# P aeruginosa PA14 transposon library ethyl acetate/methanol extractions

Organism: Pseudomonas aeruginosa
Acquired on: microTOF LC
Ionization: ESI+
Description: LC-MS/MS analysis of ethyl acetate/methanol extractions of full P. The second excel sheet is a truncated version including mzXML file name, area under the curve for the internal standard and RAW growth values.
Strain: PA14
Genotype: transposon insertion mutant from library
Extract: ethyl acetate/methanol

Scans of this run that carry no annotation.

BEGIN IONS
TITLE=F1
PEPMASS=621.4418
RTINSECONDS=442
83.0867 515
101.0584 390
137.1018 374
185.0750 421
233.1988 500
286.1293 593
331.1955 406
356.3043 421
397.3565 421
429.2939 453
449.2109 999
495.2954 889
497.2475 390
505.2778 421
582.4040 530
582.8963 593
619.2567 406
619.4137 437
END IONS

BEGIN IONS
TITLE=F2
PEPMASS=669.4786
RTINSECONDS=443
150.1220 61
159.0686 70
206.1455 96
242.2894 73
254.0876 88
272.2025 85
274.1570 64
311.2932 99
312.1855 96
312.2869 64
436.4152 76
465.3487 91
514.4003 88
527.3179 73
599.1668 88
603.7784 70
665.4792 82
669.4705 999
END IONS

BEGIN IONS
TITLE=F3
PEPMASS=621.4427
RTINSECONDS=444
241.1198 885
311.2848 685
327.2282 799
411.1452 571
439.0685 771
444.8036 599
463.2552 457
495.2896 942
496.2978 799
497.2786 827
498.2787 571
500.5150 999
537.3912 685
577.3074 628
578.3493 799
581.6190 571
619.4076 628
END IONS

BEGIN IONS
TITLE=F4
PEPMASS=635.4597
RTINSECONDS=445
215.1179 441
217.0762 581
260.1584 836
275.1102 674
339.1770 465
363.2556 767
459.3314 627
462.4650 511
509.3098 999
633.1325 720
633.4310 534
END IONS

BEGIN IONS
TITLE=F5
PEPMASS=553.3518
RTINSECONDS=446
106.0660 87
129.9876 70
140.1417 48
161.1340 50
169.0364 72
236.0508 44
296.2018 48
326.2968 48
327.1378 54
341.3777 52
348.2187 54
441.2149 141
497.2786 999
498.2727 270
499.2990 115
515.2847 46
524.1779 74
551.4216 87
END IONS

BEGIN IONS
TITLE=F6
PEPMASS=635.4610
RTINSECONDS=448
81.0720 18
101.0592 24
103.0618 26
125.0506 19
148.0917 21
224.1501 15
260.1607 14
288.1946 20
363.2502 24
364.2436 18
509.3222 45
510.3386 26
511.3008 15
580.3182 12
591.3646 13
632.5900 13
633.3788 10
635.4525 999
END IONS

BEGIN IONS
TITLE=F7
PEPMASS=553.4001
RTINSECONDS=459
263.1994 48
312.1737 19
313.1819 999
314.1841 122
315.1780 29
END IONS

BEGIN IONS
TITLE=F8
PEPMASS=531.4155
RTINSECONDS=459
73.0291 88
97.1000 91
105.0005 999
177.0261 221
249.1543 78
273.1905 94
291.1875 72
345.2036 88
347.2080 75
349.2181 65
373.2227 52
442.4023 101
486.3444 75
491.3299 72
529.2973 65
529.4106 78
END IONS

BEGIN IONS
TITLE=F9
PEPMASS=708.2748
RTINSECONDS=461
292.9890 59
299.0206 90
317.0388 98
333.0553 96
383.0846 87
385.0829 87
399.0817 59
415.1111 54
433.1167 73
595.1505 114
651.2047 304
652.2071 76
667.2369 999
668.2410 224
668.7290 50
669.2279 578
670.2274 80
685.2436 100
END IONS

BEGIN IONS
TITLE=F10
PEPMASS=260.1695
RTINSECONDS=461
119.9291 95
134.0670 44
146.0584 46
147.0666 79
159.0695 35
175.0633 650
176.0695 94
186.0540 60
188.0760 97
189.0860 49
216.1115 37
225.1145 49
258.1489 49
260.1655 999
END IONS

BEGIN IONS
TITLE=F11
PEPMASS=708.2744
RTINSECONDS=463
299.0312 116
317.0436 121
321.1674 76
333.0492 77
383.0837 123
385.0666 65
415.1154 110
417.1157 77
435.1207 79
463.0487 110
651.2100 147
653.2177 189
667.2356 999
668.2368 250
669.2371 305
670.2299 149
685.2433 92
686.2571 74
END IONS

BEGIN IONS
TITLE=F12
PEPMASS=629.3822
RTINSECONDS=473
90.9817 772
207.0260 431
341.3543 613
355.0678 613
384.2540 477
406.2767 704
441.2081 454
493.3850 545
626.5617 999
627.6631 522
END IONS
